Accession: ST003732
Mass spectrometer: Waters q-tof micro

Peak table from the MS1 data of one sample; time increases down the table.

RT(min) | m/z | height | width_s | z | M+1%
6.21 | 836.641 | 2.3e3 | 3 | - | -
6.21 | 597.546 | 1.8e3 | 2 | 1 | 60
6.21 | 579.536 | 1.1e4 | 2 | 1 | 41
6.21 | 339.289 | 5.5e3 | 4 | 1 | 22
6.21 | 873.704 | 4.3e3 | 3 | 1 | 24
6.21 | 623.562 | 2.9e3 | 4 | 1 | 48
6.21 | 690.686 | 1.6e3 | 3 | - | -
6.21 | 670.603 | 1.5e3 | 3 | - | -
6.21 | 918.693 | 3.2e3 | 4 | - | -
6.21 | 647.552 | 3.2e3 | 3 | - | -
6.21 | 616.589 | 1.7e3 | 2 | - | -
6.21 | 827.701 | 1.6e3 | 3 | - | -
6.23 | 894.696 | 1.2e4 | 3 | 1 | 57
6.23 | 760.616 | 4.9e3 | 4 | - | -
6.23 | 786.631 | 1.4e3 | 3 | - | -
6.23 | 772.276 | 8.1e3 | 2 | 1 | 63
6.23 | 878.717 | 3.4e3 | 5 | - | -
6.23 | 1075.791 | 1.7e3 | 3 | 1 | 38
6.24 | 863.700 | 6.8e3 | 3 | 1 | 65
6.25 | 974.753 | 6.2e3 | 3 | 1 | 66
6.25 | 803.700 | 5.9e3 | 3 | 1 | 60
6.25 | 843.655 | 5.4e3 | 3 | - | -
6.25 | 636.630 | 2.1e3 | 3 | - | -
6.25 | 902.615 | 1.4e3 | 3 | - | -
6.25 | 976.623 | 3.7e3 | 3 | 1 | 65
6.25 | 924.606 | 3.3e3 | 3 | - | -
6.25 | 837.637 | 1.7e3 | 2 | 2 | 91
6.25 | 819.198 | 2.3e3 | 2 | - | -
6.26 | 926.626 | 2.5e3 | 3 | 1 | 40
6.26 | 996.734 | 2.4e3 | 1 | 1 | 49
6.26 | 819.348 | 2.2e3 | 2 | 1 | 32
6.26 | 841.147 | 1.0e4 | 3 | 1 | 22
6.27 | 858.625 | 7.1e3 | 3 | 1 | 33
6.27 | 910.641 | 5.0e3 | 3 | - | -
6.27 | 877.721 | 6.8e3 | 5 | - | -
6.27 | 925.617 | 3.8e3 | 3 | - | -
6.27 | 904.686 | 1.4e3 | 3 | - | -
6.27 | 854.698 | 6.7e3 | 3 | - | -
6.28 | 656.585 | 1.7e3 | 3 | - | -
6.28 | 791.580 | 1.5e3 | 2 | - | -
6.28 | 838.553 | 1.4e3 | 1 | - | -
6.29 | 866.710 | 2.7e3 | 2 | 1 | 65
6.29 | 855.715 | 2.2e3 | 1 | - | -
6.29 | 839.156 | 1.5e3 | 2 | - | -
6.30 | 879.669 | 2.9e3 | 3 | - | -
6.30 | 1024.774 | 4.8e3 | 2 | 1 | 82
6.30 | 973.658 | 2.5e3 | 3 | 1 | 63
6.30 | 850.636 | 2.0e3 | 1 | - | -
6.30 | 184.074 | 4.3e3 | 5 | - | -
6.30 | 873.762 | 1.5e3 | 2 | - | -
6.31 | 878.668 | 5.4e3 | 4 | - | -
6.31 | 760.587 | 3.2e3 | 5 | - | -
6.31 | 843.733 | 1.5e3 | 2 | - | -
6.31 | 678.008 | 2.9e3 | 2 | 2 | 73
6.31 | 612.605 | 1.9e3 | 2 | - | -
6.31 | 689.587 | 1.5e3 | 3 | - | -
6.32 | 674.633 | 2.6e3 | 3 | - | -
6.32 | 830.680 | 2.1e3 | 2 | - | -
6.32 | 810.682 | 1.9e3 | 2 | - | -
6.32 | 851.641 | 1.8e3 | 1 | - | -
6.32 | 692.666 | 8.1e3 | 3 | 1 | 46
6.32 | 790.667 | 4.3e3 | 3 | 1 | 39
6.32 | 656.634 | 3.4e3 | 3 | 1 | 54
6.32 | 858.687 | 1.6e3 | 3 | - | -
6.33 | 948.741 | 7.2e3 | 3 | 1 | 68
6.34 | 852.649 | 1.2e4 | 2 | - | -
6.34 | 696.625 | 2.5e3 | 3 | 1 | 60
6.34 | 904.714 | 1.9e3 | 2 | - | -
6.34 | 693.659 | 1.6e3 | 1 | - | -
6.34 | 874.626 | 1.7e3 | 1 | 1 | 54
6.35 | 671.539 | 1.5e3 | 2 | - | -
6.35 | 858.698 | 1.4e3 | 2 | - | -
6.35 | 633.584 | 1.4e3 | 2 | - | -
6.36 | 660.569 | 1.1e4 | 3 | 1 | 53
6.36 | 880.713 | 5.9e3 | 2 | - | -
6.36 | 839.707 | 2.6e3 | 2 | 1 | 20
6.36 | 923.731 | 2.5e3 | 3 | - | -
6.36 | 842.699 | 1.8e3 | 2 | - | -
6.36 | 680.667 | 1.1e4 | 2 | 1 | 52
6.36 | 860.697 | 3.1e3 | 5 | 1 | 70
6.37 | 666.650 | 1.7e3 | 2 | 1 | 52
6.37 | 326.381 | 1.5e3 | 3 | - | -
6.37 | 881.716 | 3.0e3 | 4 | - | -
6.37 | 722.510 | 1.7e3 | 6 | 1 | 53
6.37 | 840.636 | 1.6e3 | 2 | - | -
6.37 | 824.615 | 2.8e3 | 3 | 1 | 50
6.38 | 1050.791 | 6.0e3 | 3 | 1 | 67
6.39 | 881.702 | 2.0e3 | 3 | - | -
6.39 | 880.693 | 1.6e3 | 2 | - | -
6.40 | 974.757 | 9.3e3 | 7 | 1 | 70
6.40 | 858.696 | 7.6e3 | 3 | 1 | 58
6.40 | 854.678 | 3.3e3 | 3 | - | -
6.41 | 1000.775 | 1.1e4 | 3 | 1 | 68
6.41 | 884.712 | 7.9e3 | 3 | 1 | 53
6.41 | 854.721 | 1.9e3 | 2 | - | -
6.41 | 902.673 | 1.5e3 | 2 | - | -
6.41 | 870.750 | 4.2e3 | 3 | 1 | 57
6.41 | 854.687 | 3.5e3 | 3 | - | -
6.41 | 896.711 | 2.9e3 | 3 | - | -
6.42 | 843.729 | 3.7e3 | 3 | - | -
6.42 | 632.634 | 3.4e3 | 1 | 1 | 42
6.42 | 856.733 | 1.5e3 | 2 | - | -
6.42 | 841.707 | 1.9e3 | 1 | - | -
6.42 | 972.747 | 3.2e3 | 2 | 1 | 62
6.42 | 828.681 | 3.1e3 | 2 | - | -
6.42 | 696.626 | 1.8e3 | 2 | 1 | 56
6.43 | 829.710 | 5.6e3 | 2 | - | -
6.43 | 708.509 | 2.8e3 | 32 | - | -
6.43 | 908.711 | 1.5e3 | 2 | 1 | 58
6.44 | 810.673 | 1.7e3 | 2 | - | -
6.44 | 948.748 | 2.3e3 | 2 | 1 | 68
6.44 | 805.577 | 2.2e3 | 3 | 1 | 49
6.44 | 789.606 | 1.7e3 | 3 | - | -
6.44 | 831.592 | 1.7e3 | 3 | - | -
6.44 | 701.417 | 1.4e3 | 2 | - | -
6.44 | 686.605 | 1.4e3 | 1 | - | -
6.45 | 784.647 | 1.9e3 | 1 | 1 | 40
6.45 | 810.660 | 1.4e3 | 3 | 1 | 80
6.45 | 791.565 | 1.5e3 | 15 | 1 | 33
6.46 | 832.689 | 6.4e3 | 4 | 1 | 45
6.46 | 839.700 | 6.2e3 | 3 | 1 | 45
6.46 | 694.684 | 2.6e3 | 3 | 1 | 56
6.46 | 856.717 | 4.4e3 | 4 | - | -
6.46 | 828.666 | 3.5e3 | 3 | - | -
6.46 | 818.651 | 1.8e3 | 4 | - | -
6.47 | 1026.791 | 3.0e3 | 3 | 1 | 58
6.47 | 857.721 | 3.0e3 | 2 | - | -
6.48 | 946.729 | 4.9e3 | 3 | 1 | 77
6.48 | 721.508 | 3.6e3 | 16 | - | -
6.48 | 1050.790 | 1.4e3 | 5 | 1 | 73
6.48 | 648.628 | 4.4e3 | 3 | - | -
6.48 | 706.687 | 2.5e3 | 2 | 1 | 43
6.49 | 670.613 | 8.4e3 | 3 | 1 | 42
6.49 | 630.620 | 6.2e3 | 2 | 1 | 37
6.49 | 686.586 | 4.4e3 | 3 | 1 | 51
6.49 | 880.709 | 3.5e3 | 2 | 1 | 51
6.49 | 790.567 | 2.1e3 | 2 | - | -
6.49 | 922.727 | 2.8e3 | 2 | 1 | 54
6.49 | 649.633 | 2.0e3 | 3 | - | -
6.49 | 186.222 | 1.6e3 | 25 | - | -
6.50 | 760.585 | 1.7e3 | 11 | - | -
6.51 | 851.703 | 2.7e3 | 3 | - | -
6.51 | 676.659 | 1.9e3 | 2 | - | -
6.51 | 646.612 | 9.8e3 | 2 | 1 | 44
6.51 | 662.645 | 1.8e3 | 2 | - | -
6.51 | 688.611 | 1.8e3 | 2 | - | -
6.51 | 624.631 | 1.1e4 | 2 | 1 | 45
6.51 | 662.585 | 4.8e3 | 2 | 1 | 42
6.51 | 852.691 | 2.9e3 | 3 | - | -
6.51 | 700.602 | 2.5e3 | 2 | - | -
6.51 | 720.697 | 1.4e3 | 3 | - | -
6.52 | 644.630 | 3.3e3 | 2 | 1 | 40
6.52 | 826.665 | 2.2e3 | 2 | 1 | 64
6.52 | 631.603 | 1.8e3 | 2 | - | -
6.52 | 684.630 | 3.9e3 | 3 | 1 | 49
6.52 | 682.679 | 2.1e3 | 3 | 1 | 36
6.52 | 722.512 | 2.3e3 | 10 | - | -
6.53 | 623.481 | 8.8e3 | 2 | 1 | 43
6.53 | 1076.808 | 3.7e3 | 2 | 1 | 67
6.53 | 629.556 | 1.5e3 | 1 | - | -
6.53 | 602.552 | 1.2e4 | 2 | 1 | 42
6.53 | 385.348 | 5.2e3 | 3 | 1 | 32
6.53 | 607.507 | 4.5e3 | 2 | 1 | 43
6.53 | 644.571 | 1.8e3 | 2 | - | -
6.53 | 368.337 | 1.4e3 | 2 | - | -
6.54 | 630.580 | 7.1e3 | 2 | - | -
6.54 | 643.578 | 6.6e3 | 3 | - | -
6.54 | 367.338 | 5.4e3 | 2 | 1 | 30
6.54 | 790.557 | 1.9e3 | 6 | - | -
6.55 | 975.759 | 1.6e3 | 2 | - | -
6.55 | 814.713 | 3.5e3 | 2 | 1 | 68
6.56 | 836.697 | 5.0e3 | 2 | 1 | 46
6.56 | 852.677 | 2.4e3 | 5 | - | -
6.57 | 658.611 | 1.0e4 | 3 | 1 | 46
6.57 | 694.682 | 3.7e3 | 2 | - | -
6.57 | 786.641 | 3.4e3 | 3 | - | -
6.57 | 816.650 | 3.1e3 | 2 | - | -
6.57 | 813.682 | 1.4e3 | 2 | - | -
6.58 | 618.617 | 7.3e3 | 2 | 1 | 44
6.58 | 948.743 | 6.3e3 | 4 | 1 | 82
6.58 | 674.586 | 5.7e3 | 3 | 1 | 46
6.58 | 636.630 | 4.2e3 | 2 | 1 | 48
6.58 | 800.688 | 1.9e3 | 3 | - | -
6.58 | 818.653 | 1.9e3 | 2 | - | -
6.58 | 988.774 | 1.4e3 | 4 | - | -
6.58 | 699.582 | 1.6e3 | 1 | - | -
6.58 | 774.675 | 2.8e3 | 1 | 1 | 43
6.58 | 787.650 | 1.9e3 | 2 | - | -
6.59 | 846.294 | 8.2e3 | 2 | 1 | 85
6.59 | 894.694 | 7.5e3 | 3 | 1 | 59
6.59 | 631.569 | 2.2e3 | 3 | - | -
6.59 | 668.617 | 1.6e3 | 2 | - | -
6.60 | 920.708 | 5.9e3 | 3 | 1 | 55
6.60 | 807.591 | 3.6e3 | 2 | - | -
6.60 | 699.588 | 2.3e3 | 2 | 1 | 71
6.60 | 715.566 | 2.1e3 | 2 | 1 | 54
6.60 | 760.588 | 1.6e3 | 1 | - | -
6.60 | 791.617 | 3.5e3 | 3 | - | -
6.60 | 689.547 | 2.8e3 | 4 | 1 | 49
6.60 | 668.625 | 1.8e3 | 5 | - | -
